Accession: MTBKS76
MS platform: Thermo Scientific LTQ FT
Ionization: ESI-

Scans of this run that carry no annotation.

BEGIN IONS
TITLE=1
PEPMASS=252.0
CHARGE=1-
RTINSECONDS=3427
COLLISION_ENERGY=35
223.0 100
208.0 87
223.9 65
251.9 38
131.9 20
209.1 12
195.1 8
225.1 6
196.1 4
185.0 3
END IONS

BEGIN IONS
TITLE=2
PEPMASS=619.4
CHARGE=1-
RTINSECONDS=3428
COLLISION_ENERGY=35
573.4 100
483.8 85
551.8 49
550.9 40
572.0 39
602.3 35
482.5 34
560.9 30
599.9 23
305.8 22
END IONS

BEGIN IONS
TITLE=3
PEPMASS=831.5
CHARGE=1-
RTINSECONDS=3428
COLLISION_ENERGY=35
553.2 100
391.2 63
729.0 56
255.3 32
571.3 23
575.2 22
554.3 21
710.8 20
589.8 19
784.4 17
END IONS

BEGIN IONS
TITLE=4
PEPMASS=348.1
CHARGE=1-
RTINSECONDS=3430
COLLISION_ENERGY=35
304.0 100
207.0 95
290.8 23
305.1 5
208.1 3
278.9 2
280.9 1
END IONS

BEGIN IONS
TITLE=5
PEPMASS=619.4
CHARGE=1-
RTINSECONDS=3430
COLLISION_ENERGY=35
573.8 100
550.7 87
573.1 42
551.7 33
572.0 30
483.6 27
462.9 25
571.1 19
522.7 15
557.0 14
END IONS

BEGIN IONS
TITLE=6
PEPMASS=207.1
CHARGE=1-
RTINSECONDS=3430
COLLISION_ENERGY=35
173.0 100
161.0 22
74.0 19
174.1 12
189.0 10
163.1 5
164.0 2
83.9 2
END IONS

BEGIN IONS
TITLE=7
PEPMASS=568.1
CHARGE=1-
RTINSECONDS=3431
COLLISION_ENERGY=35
347.9 100
207.0 19
304.1 14
506.3 8
500.8 5
499.9 4
523.0 4
508.1 4
521.9 4
218.9 4
END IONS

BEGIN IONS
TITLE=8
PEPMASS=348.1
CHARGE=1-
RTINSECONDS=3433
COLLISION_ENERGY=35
206.9 100
304.0 94
290.9 25
305.1 5
208.0 4
278.7 2
END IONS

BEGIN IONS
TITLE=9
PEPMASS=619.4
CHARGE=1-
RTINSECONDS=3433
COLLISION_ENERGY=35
573.8 100
482.8 33
551.7 27
484.1 26
558.2 26
550.8 21
514.8 20
572.5 18
463.0 16
534.6 15
END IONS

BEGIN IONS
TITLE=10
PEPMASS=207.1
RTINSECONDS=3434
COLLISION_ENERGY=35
172.9 100
74.0 23
160.9 20
174.0 11
189.0 9
162.9 3
83.9 2
190.0 1
179.9 1
134.0 1
END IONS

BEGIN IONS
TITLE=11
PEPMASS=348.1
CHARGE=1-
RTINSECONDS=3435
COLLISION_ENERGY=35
304.0 100
207.0 98
291.0 22
305.0 6
208.1 2
278.9 2
END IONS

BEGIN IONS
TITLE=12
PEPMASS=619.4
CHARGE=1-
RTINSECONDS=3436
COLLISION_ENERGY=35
573.4 100
551.9 64
574.1 55
483.7 47
551.3 44
482.7 40
464.4 32
555.8 24
568.3 19
288.9 18
END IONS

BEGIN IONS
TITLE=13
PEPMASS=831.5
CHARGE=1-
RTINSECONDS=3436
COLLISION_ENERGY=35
553.2 100
391.2 90
255.2 57
711.0 47
728.9 40
554.3 35
571.3 29
297.1 28
727.9 24
589.7 23
END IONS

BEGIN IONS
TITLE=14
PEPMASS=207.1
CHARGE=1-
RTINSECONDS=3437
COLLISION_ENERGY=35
173.0 100
74.0 22
160.9 19
174.0 14
189.0 12
163.0 8
164.0 2
180.0 2
178.8 1
83.8 1
END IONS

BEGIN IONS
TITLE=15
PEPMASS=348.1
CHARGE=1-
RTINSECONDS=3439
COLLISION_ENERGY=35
304.0 100
206.9 90
290.9 21
305.0 4
208.1 3
278.9 2
END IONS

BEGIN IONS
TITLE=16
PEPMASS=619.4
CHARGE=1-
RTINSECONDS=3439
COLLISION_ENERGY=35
573.7 100
551.8 72
549.8 52
550.8 35
579.7 32
483.9 29
571.5 22
552.8 20
601.0 18
380.1 18
END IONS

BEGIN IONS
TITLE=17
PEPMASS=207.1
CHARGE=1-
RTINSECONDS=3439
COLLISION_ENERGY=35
172.9 100
73.9 22
161.0 18
174.0 13
189.0 9
162.8 5
163.9 2
207.4 2
190.2 2
83.9 2
END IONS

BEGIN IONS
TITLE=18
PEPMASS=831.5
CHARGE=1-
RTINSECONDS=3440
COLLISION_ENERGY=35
553.3 100
391.1 53
255.2 45
728.9 36
554.3 27
783.5 21
277.3 21
711.2 20
576.3 18
297.1 17
END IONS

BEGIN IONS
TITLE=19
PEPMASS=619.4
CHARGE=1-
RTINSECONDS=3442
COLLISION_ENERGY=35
551.5 100
574.0 77
573.4 68
552.6 66
483.0 40
560.3 29
539.8 27
483.9 25
599.9 22
354.9 20
END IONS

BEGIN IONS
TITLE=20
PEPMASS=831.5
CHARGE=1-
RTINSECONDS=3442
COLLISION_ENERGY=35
553.1 100
255.1 85
391.1 63
728.7 61
710.9 38
571.3 36
241.2 36
554.2 32
575.2 25
277.2 22
END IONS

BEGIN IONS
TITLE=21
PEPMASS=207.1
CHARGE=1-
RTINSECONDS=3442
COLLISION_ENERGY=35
173.0 100
74.0 31
174.1 16
161.0 12
189.0 7
163.0 6
133.9 2
160.4 2
164.0 2
179.1 1
END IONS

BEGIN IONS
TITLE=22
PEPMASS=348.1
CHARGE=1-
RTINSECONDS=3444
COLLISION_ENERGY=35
304.0 100
207.0 96
290.9 23
305.0 5
208.1 4
278.8 2
END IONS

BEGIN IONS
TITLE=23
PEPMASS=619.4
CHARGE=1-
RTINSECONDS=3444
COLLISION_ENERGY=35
573.5 100
552.0 50
484.8 33
463.2 32
482.3 31
256.2 30
226.0 26
483.8 26
466.0 24
600.0 24
END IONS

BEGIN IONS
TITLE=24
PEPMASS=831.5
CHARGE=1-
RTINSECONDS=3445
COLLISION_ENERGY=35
553.2 100
391.2 70
255.3 30
297.0 27
575.3 25
571.1 24
241.1 20
728.3 20
729.1 15
554.2 12
END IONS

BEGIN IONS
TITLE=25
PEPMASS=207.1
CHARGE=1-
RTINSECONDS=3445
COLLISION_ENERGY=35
173.0 100
161.0 23
74.0 23
174.0 16
189.0 12
163.0 4
163.8 4
134.1 3
83.9 3
73.4 2
END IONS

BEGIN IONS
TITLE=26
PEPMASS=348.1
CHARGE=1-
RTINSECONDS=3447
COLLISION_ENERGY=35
304.0 100
207.0 96
290.9 25
305.1 7
208.1 4
279.0 2
END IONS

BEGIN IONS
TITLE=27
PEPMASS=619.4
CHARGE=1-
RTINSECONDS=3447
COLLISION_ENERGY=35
573.7 100
551.2 55
560.2 34
307.4 31
482.6 28
505.6 25
352.8 24
372.2 23
571.6 22
574.8 17
END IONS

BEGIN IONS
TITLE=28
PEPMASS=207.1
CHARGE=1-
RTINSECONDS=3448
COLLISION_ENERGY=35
173.0 100
73.9 21
161.0 17
174.0 10
189.0 9
162.9 2
84.0 2
163.7 2
75.0 2
162.0 1
END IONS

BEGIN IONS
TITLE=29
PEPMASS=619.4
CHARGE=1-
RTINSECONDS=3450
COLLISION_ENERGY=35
573.6 100
550.6 69
484.0 49
551.5 23
482.7 22
575.2 20
576.3 19
600.1 18
381.0 16
303.7 16
END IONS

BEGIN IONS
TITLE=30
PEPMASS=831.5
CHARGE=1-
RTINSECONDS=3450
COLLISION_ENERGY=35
553.1 100
391.1 69
255.3 48
729.0 44
571.2 32
575.1 25
711.3 23
729.9 21
728.0 18
554.3 17
END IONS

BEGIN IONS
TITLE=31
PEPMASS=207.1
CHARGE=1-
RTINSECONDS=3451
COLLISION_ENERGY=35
173.0 100
73.9 17
160.9 13
189.0 6
174.0 5
164.0 4
134.1 3
83.9 2
190.0 2
162.9 2
END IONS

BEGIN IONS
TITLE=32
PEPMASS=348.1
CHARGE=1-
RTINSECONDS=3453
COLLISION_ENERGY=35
304.0 100
207.0 98
290.8 23
305.2 5
208.0 3
278.9 3
END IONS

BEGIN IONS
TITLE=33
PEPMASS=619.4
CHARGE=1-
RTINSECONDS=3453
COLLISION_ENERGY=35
573.6 100
551.2 61
574.6 32
549.9 31
534.6 26
571.0 25
466.9 22
482.8 20
572.0 20
599.8 17
END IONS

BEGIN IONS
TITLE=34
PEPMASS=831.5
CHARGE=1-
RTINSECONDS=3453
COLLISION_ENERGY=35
553.2 100
391.2 88
728.8 45
575.2 36
255.2 30
571.0 26
710.9 24
277.3 24
590.1 21
783.7 20
END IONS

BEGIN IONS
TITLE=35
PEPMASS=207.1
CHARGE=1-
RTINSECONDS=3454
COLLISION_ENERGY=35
173.0 100
73.9 23
161.0 20
174.0 13
189.0 13
163.0 4
164.0 2
134.0 2
71.9 1
207.0 1
END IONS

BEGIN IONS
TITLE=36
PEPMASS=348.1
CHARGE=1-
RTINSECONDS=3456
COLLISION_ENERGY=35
304.0 100
207.0 95
290.8 21
305.0 6
208.1 4
278.9 2
314.1 1
END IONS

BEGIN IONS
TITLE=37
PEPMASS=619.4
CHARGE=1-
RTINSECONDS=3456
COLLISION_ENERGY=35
573.8 100
483.6 26
571.7 25
551.7 23
482.6 23
466.5 17
465.0 16
550.5 16
574.9 14
474.6 12
END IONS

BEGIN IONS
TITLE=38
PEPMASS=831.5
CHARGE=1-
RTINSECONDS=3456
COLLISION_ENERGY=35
553.2 100
729.0 48
391.1 44
255.3 36
571.1 30
710.9 20
297.0 18
728.1 14
575.2 14
761.5 13
END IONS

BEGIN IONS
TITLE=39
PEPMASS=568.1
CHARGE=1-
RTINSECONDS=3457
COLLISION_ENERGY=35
347.8 100
304.0 18
207.1 14
506.2 5
349.0 5
522.0 3
521.0 2
511.1 2
498.9 2
218.8 2
END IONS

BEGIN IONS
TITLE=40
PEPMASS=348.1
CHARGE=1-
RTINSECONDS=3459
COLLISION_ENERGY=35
304.0 100
207.0 97
290.9 24
305.0 4
208.0 3
278.9 3
END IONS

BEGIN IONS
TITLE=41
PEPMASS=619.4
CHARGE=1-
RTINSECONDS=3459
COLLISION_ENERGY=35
573.6 100
573.0 44
550.5 43
352.7 37
549.3 32
482.9 25
241.1 24
484.0 23
572.2 18
571.5 16
END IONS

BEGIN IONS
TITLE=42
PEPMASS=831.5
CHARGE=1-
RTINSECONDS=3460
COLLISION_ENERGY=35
553.2 100
728.9 62
255.2 57
391.2 43
571.2 43
575.1 33
241.0 26
554.2 22
727.8 21
771.8 19
END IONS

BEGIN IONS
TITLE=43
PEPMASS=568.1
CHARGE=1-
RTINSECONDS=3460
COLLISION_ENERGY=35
347.9 100
207.0 29
304.0 21
506.2 6
501.1 5
219.0 5
548.7 5
550.9 3
511.0 3
305.1 2
END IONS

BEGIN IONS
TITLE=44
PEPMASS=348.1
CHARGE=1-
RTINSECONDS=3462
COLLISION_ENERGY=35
207.0 100
304.0 96
290.9 22
305.1 6
208.1 4
278.8 3
END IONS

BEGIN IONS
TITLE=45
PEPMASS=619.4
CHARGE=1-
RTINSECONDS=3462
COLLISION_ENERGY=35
551.1 100
572.0 97
573.7 95
552.6 65
551.7 40
541.0 38
417.0 29
418.2 26
574.5 25
483.6 24
END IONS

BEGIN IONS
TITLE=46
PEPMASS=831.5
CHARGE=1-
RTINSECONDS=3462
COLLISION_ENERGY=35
553.3 100
391.2 55
255.1 44
554.2 38
728.9 26
575.0 26
571.2 24
241.0 23
710.7 23
297.0 22
END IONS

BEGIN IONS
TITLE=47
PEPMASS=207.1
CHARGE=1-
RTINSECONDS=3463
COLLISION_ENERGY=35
173.1 100
74.0 24
161.0 18
174.0 13
189.0 11
162.9 4
163.9 3
133.9 3
83.9 2
207.0 2
END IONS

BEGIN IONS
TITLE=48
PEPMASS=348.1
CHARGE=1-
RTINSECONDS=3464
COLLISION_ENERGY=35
207.0 100
304.0 100
290.8 23
305.1 5
208.1 3
278.9 2
END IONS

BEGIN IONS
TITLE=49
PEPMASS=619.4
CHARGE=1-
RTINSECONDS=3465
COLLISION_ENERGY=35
573.9 100
552.0 63
571.9 33
552.8 27
375.9 27
464.3 22
431.2 22
417.0 20
550.0 17
484.1 16
END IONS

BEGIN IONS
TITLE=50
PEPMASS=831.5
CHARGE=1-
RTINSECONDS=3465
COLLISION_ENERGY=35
553.2 100
391.0 64
728.9 46
255.2 36
277.2 34
571.2 25
710.7 25
554.3 19
589.8 18
784.8 14
END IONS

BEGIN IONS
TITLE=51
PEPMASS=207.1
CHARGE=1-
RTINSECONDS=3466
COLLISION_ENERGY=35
172.9 100
73.9 23
161.0 21
189.0 10
173.9 10
84.0 2
134.1 2
164.2 2
163.1 1
161.9 1
END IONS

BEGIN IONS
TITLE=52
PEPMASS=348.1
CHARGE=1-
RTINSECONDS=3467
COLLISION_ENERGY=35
304.0 100
206.9 97
290.9 24
305.1 8
208.0 5
278.9 3
321.0 1
END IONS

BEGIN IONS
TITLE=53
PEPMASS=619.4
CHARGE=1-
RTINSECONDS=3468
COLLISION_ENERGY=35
573.8 100
572.9 45
549.9 39
591.0 29
551.7 26
482.6 25
534.5 24
483.9 22
401.7 19
481.8 17
END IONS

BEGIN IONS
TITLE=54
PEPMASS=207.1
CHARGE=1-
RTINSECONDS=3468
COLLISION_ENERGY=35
173.0 100
73.9 24
160.9 20
174.0 9
189.1 8
163.0 4
134.1 3
162.1 2
207.0 2
146.1 1
END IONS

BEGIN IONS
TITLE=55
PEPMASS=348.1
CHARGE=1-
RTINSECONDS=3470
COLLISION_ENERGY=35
304.0 100
207.0 100
290.8 21
304.9 5
208.0 3
278.8 2
END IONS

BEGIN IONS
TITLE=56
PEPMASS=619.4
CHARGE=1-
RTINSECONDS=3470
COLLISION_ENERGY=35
573.3 100
549.8 69
552.0 67
574.0 46
483.7 38
550.9 34
554.9 32
575.3 30
545.1 28
482.8 26
END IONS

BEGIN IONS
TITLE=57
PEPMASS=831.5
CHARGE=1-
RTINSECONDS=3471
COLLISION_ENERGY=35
553.2 100
255.3 43
391.0 36
729.0 29
575.2 20
571.3 20
277.1 16
728.3 14
241.0 14
297.0 13
END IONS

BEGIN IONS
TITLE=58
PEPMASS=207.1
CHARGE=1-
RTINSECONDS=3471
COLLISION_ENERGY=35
173.1 100
73.9 26
161.0 14
189.1 10
174.0 9
180.0 3
163.0 3
83.9 3
190.0 2
163.8 2
END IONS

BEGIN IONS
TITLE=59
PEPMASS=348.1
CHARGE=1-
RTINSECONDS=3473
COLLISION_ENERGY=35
207.0 100
304.0 96
290.9 24
208.0 5
305.1 5
278.8 2
END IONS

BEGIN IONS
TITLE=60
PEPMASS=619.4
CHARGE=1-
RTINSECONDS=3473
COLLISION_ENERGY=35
573.8 100
551.4 81
572.9 44
483.7 30
352.9 20
588.4 18
560.3 16
416.0 16
355.1 15
482.6 14
END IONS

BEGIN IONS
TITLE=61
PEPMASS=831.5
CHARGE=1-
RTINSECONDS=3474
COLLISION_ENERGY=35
553.2 100
255.2 52
391.2 45
728.4 41
575.1 34
729.2 17
571.3 17
554.2 17
241.1 17
711.0 15
END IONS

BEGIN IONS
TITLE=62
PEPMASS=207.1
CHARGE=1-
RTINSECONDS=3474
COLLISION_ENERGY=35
173.0 100
73.9 28
160.9 26
174.0 12
188.9 10
163.0 5
134.1 4
163.8 3
139.0 3
143.3 1
END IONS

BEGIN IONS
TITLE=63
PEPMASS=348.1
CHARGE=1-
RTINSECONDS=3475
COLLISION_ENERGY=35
304.0 100
206.9 99
290.9 23
305.0 6
208.1 4
278.9 2
280.9 1
END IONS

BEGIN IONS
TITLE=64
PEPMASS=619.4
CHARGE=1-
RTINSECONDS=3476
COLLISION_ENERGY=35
573.6 100
550.8 55
571.8 30
574.4 23
445.3 19
552.9 18
563.0 14
473.3 14
390.8 14
559.9 13
END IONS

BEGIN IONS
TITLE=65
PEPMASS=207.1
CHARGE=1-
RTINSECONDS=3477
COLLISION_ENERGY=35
173.0 100
73.9 21
161.0 14
174.1 11
163.1 6
189.0 6
134.2 4
164.0 3
83.8 2
147.0 2
END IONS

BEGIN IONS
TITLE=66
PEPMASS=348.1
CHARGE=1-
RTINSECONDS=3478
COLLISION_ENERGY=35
304.0 100
207.0 97
290.9 19
305.0 6
208.1 4
278.8 2
END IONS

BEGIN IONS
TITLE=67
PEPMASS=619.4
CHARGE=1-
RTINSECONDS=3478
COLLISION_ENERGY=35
573.9 100
483.8 70
355.0 45
551.5 45
348.6 33
573.1 28
571.6 25
464.5 23
515.5 22
574.9 22
END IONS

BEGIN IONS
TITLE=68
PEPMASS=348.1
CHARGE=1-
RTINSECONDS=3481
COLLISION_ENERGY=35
206.9 100
304.0 99
290.8 21
305.2 4
208.1 3
278.9 2
END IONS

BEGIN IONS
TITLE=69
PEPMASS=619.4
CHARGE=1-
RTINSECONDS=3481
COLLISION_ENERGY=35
573.6 100
551.9 51
483.8 39
572.7 39
550.6 36
465.2 33
466.8 26
552.5 20
556.9 20
608.1 19
END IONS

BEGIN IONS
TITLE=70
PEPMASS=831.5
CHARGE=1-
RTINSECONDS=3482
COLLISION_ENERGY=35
553.2 100
391.2 73
255.2 64
554.3 44
728.9 39
571.3 38
575.0 34
413.2 26
761.3 23
296.9 23
END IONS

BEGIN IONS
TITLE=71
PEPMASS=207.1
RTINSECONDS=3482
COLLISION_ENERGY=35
173.0 100
161.0 19
74.0 18
174.0 8
189.0 6
163.1 3
178.7 2
189.9 2
134.0 2
206.9 2
END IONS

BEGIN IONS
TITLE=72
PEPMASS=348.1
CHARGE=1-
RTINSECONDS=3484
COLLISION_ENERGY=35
304.0 100
207.0 94
290.8 25
305.0 10
208.1 5
279.1 2
END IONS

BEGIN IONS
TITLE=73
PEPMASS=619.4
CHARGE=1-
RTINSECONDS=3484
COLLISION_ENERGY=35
573.7 100
551.7 46
549.7 33
600.5 31
572.9 27
484.0 27
601.4 27
571.9 22
574.3 21
599.5 18
END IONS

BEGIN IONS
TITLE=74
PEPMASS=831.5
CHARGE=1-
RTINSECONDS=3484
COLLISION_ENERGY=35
553.3 100
391.1 45
255.2 35
728.8 30
711.1 18
575.0 18
241.1 18
297.0 18
554.2 17
783.4 14
END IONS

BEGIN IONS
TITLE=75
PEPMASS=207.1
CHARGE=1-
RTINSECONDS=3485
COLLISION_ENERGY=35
173.0 100
73.9 22
161.1 20
174.1 12
189.1 7
164.1 3
163.0 2
162.1 2
71.9 1
74.8 1
END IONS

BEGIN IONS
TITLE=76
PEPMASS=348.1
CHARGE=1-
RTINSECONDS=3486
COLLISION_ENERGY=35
304.0 100
207.0 97
290.9 22
305.1 6
207.9 4
278.9 2
END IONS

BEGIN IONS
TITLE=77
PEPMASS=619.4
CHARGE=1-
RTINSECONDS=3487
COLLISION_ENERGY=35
573.2 100
551.9 86
574.1 80
550.9 45
601.2 30
353.3 29
416.0 24
354.3 24
220.9 22
463.0 20
END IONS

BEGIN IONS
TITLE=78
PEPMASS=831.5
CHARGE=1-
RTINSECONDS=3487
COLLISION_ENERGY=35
553.2 100
391.1 60
255.2 48
575.1 32
728.8 28
241.1 23
710.8 23
554.3 22
669.1 22
571.4 21
END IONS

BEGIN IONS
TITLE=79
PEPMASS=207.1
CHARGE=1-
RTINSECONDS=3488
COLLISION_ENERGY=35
172.9 100
73.8 20
160.9 15
174.0 10
189.0 9
84.0 3
162.9 3
163.9 2
134.0 2
145.9 1
END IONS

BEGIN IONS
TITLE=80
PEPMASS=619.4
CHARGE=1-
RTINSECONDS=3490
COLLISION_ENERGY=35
573.1 100
551.8 97
550.7 76
484.0 62
573.8 53
492.5 39
574.7 36
572.2 33
291.2 25
409.3 22
END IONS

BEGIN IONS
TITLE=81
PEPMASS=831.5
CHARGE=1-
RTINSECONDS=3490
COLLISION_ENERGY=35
553.3 100
729.0 48
255.3 46
391.1 42
575.2 28
554.2 25
296.9 20
590.1 19
392.2 18
571.2 18
END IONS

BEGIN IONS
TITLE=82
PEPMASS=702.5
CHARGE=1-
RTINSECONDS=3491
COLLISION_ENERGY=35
267.2 100
452.3 26
255.3 25
599.5 17
268.3 16
643.0 11
643.8 8
655.0 4
634.6 4
256.3 3
END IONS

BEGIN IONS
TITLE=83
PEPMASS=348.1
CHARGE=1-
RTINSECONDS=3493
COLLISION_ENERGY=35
304.0 100
207.0 91
290.8 21
305.0 4
208.0 3
278.9 2
END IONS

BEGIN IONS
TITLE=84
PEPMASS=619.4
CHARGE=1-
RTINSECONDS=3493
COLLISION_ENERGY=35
573.5 100
572.2 63
574.2 50
563.4 46
551.0 44
559.5 27
549.7 26
485.4 25
579.0 24
566.2 23
END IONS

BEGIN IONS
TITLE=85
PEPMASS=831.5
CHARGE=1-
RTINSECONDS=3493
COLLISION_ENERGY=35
553.3 100
391.2 48
728.7 44
255.2 39
554.2 33
575.2 30
240.9 23
277.2 17
571.2 14
296.9 14
END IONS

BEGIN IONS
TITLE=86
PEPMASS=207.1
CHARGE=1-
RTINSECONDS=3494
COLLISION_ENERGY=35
172.9 100
73.9 20
160.9 17
189.0 10
174.0 8
134.1 4
164.0 4
162.9 4
71.9 2
207.1 2
END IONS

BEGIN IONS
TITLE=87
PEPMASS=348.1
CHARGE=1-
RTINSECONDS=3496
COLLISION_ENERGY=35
207.0 100
304.0 94
290.9 24
305.1 5
208.1 4
278.8 3
END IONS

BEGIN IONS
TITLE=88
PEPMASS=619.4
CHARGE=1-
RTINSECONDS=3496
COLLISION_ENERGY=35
573.9 100
551.7 72
572.0 58
352.9 43
483.9 40
599.7 32
574.8 26
483.2 25
559.1 24
573.1 24
END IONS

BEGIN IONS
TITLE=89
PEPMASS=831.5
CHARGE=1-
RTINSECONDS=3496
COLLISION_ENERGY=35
553.2 100
391.1 70
255.2 42
728.8 40
571.3 31
277.1 25
241.1 25
575.2 24
554.2 23
297.0 18
END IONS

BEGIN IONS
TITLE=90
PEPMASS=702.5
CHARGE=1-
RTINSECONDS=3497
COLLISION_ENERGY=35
267.1 100
255.3 33
452.2 23
656.5 18
599.4 17
642.6 14
268.2 13
461.0 9
256.2 7
655.1 6
END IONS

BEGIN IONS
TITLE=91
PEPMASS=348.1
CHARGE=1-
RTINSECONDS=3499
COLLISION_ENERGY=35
304.0 100
206.9 96
290.8 24
305.1 6
208.1 3
278.9 2
END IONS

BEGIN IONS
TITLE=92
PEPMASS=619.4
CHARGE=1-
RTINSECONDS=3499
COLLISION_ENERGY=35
573.5 100
483.0 42
551.7 37
409.3 31
550.6 29
483.8 28
466.9 20
574.1 20
462.9 18
517.2 17
END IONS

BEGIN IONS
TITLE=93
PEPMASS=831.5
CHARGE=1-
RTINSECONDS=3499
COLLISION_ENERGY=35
553.2 100
391.0 49
255.2 47
575.2 29
729.1 29
571.3 27
296.9 26
392.2 24
277.3 21
241.0 19
END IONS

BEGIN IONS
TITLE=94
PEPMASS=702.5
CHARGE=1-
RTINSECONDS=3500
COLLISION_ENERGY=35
267.2 100
452.1 22
255.2 19
642.8 17
268.2 16
599.4 14
655.8 8
644.7 8
688.6 6
256.2 5
END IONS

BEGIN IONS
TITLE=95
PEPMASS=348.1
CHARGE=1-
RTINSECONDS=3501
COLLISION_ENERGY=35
304.0 100
207.0 94
290.8 18
305.1 4
207.9 4
278.8 2
END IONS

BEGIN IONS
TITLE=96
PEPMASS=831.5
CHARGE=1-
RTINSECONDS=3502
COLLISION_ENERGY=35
553.2 100
255.3 43
391.1 38
728.7 27
575.2 25
554.2 20
297.1 18
277.2 15
571.2 13
240.9 13
END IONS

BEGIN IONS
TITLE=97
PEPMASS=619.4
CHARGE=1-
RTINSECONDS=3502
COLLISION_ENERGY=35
573.8 100
551.7 82
550.8 65
482.4 54
484.2 38
572.7 28
464.8 25
600.9 24
462.8 21
549.9 20
END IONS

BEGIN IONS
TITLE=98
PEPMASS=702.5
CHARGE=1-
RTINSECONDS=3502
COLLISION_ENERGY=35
267.2 100
255.2 37
460.8 12
599.3 9
452.2 8
268.2 7
642.8 5
634.9 4
633.6 4
453.1 3
END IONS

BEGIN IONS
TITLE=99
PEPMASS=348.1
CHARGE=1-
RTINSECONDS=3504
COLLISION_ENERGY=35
206.9 100
304.0 95
290.9 22
305.1 5
208.1 4
278.8 2
END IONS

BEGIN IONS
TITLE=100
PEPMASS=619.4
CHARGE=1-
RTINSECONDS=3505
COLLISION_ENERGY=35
573.9 100
573.3 56
550.9 38
353.0 23
551.7 17
266.9 16
304.9 13
571.9 11
557.2 11
531.8 11
END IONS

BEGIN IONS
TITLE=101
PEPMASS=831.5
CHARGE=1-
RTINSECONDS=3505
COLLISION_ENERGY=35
553.3 100
255.3 43
391.1 31
728.8 30
711.1 24
571.1 22
575.1 18
554.3 18
277.3 14
783.9 13
END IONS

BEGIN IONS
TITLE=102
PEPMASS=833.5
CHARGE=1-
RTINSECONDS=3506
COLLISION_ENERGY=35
553.2 100
391.1 56
599.3 47
255.2 31
241.0 17
554.3 17
600.3 17
297.2 16
571.2 14
575.3 13
END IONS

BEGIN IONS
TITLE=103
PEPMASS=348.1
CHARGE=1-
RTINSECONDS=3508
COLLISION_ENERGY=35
304.0 100
207.0 92
290.9 22
305.1 9
208.1 5
278.9 2
320.9 1
END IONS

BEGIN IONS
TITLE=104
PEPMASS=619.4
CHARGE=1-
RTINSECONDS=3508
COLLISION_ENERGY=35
573.5 100
551.0 89
551.8 83
572.6 78
484.3 36
574.2 35
600.6 33
474.2 31
549.9 28
516.8 28
END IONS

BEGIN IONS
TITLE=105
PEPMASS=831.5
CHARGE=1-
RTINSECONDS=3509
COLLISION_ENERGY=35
553.1 100
391.1 56
728.8 51
255.3 41
575.3 35
571.2 32
241.1 31
277.1 26
554.2 21
297.1 18
END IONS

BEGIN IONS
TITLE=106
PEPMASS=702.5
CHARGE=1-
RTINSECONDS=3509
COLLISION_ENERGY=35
267.2 100
255.3 19
452.3 15
655.0 7
642.6 7
256.2 6
253.2 5
460.8 5
590.0 4
685.1 4
END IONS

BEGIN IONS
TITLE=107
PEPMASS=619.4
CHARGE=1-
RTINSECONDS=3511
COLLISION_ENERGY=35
573.7 100
551.9 61
483.7 47
550.7 44
572.9 27
600.9 20
574.7 16
466.1 14
465.1 13
619.4 11
END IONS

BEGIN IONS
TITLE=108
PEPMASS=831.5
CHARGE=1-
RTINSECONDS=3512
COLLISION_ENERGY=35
553.2 100
391.2 51
255.2 43
729.0 27
575.2 23
240.9 22
571.4 19
277.2 14
554.3 13
728.1 11
END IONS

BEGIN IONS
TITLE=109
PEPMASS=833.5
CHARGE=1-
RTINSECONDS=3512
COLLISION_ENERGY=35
553.2 100
599.4 63
391.2 59
255.2 35
554.2 27
600.4 17
575.2 17
571.3 16
297.1 15
240.9 11
END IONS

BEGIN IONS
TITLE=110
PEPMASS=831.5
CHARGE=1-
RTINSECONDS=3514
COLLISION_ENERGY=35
553.2 100
391.0 54
575.2 43
255.3 43
571.3 37
554.2 28
728.1 19
277.2 19
711.2 18
728.9 16
END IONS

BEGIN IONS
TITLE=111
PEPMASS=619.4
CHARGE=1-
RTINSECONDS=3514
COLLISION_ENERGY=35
573.7 100
482.7 51
484.0 44
551.9 43
550.7 26
572.7 25
601.4 16
571.7 15
533.8 14
466.7 12
END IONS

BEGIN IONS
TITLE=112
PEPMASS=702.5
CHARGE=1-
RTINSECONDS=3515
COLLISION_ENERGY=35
267.2 100
255.2 27
452.3 18
460.8 12
642.8 12
599.3 9
268.2 7
256.3 7
655.7 4
252.9 3
END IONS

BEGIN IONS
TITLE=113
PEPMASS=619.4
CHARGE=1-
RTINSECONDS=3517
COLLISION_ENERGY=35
573.5 100
550.9 55
549.4 32
484.0 19
600.9 16
533.7 14
551.9 13
560.2 11
475.3 11
555.3 11
END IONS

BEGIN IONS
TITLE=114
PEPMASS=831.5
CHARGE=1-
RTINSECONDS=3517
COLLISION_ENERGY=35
553.3 100
391.2 72
255.3 42
728.8 37
571.2 27
277.2 24
554.3 23
240.9 23
575.1 21
297.1 19
END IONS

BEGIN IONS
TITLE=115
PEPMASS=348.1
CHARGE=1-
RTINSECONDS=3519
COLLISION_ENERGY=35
304.0 100
207.0 98
290.9 25
305.1 4
279.0 3
208.1 3
END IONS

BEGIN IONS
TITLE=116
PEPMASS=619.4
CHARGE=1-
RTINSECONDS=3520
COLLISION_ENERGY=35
573.8 100
551.1 41
551.8 36
483.9 32
481.9 28
540.0 22
352.9 20
599.5 19
550.4 18
572.7 15
END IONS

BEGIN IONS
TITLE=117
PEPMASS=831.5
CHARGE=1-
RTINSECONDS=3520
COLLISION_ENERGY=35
553.3 100
391.1 86
255.3 48
728.9 38
571.1 38
297.0 31
240.9 23
413.1 21
277.2 20
576.2 15
END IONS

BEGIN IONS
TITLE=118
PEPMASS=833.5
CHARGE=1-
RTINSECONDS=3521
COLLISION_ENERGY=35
553.2 100
391.1 64
599.2 58
255.3 35
554.4 27
297.0 17
600.3 14
575.2 14
571.3 14
241.0 12
END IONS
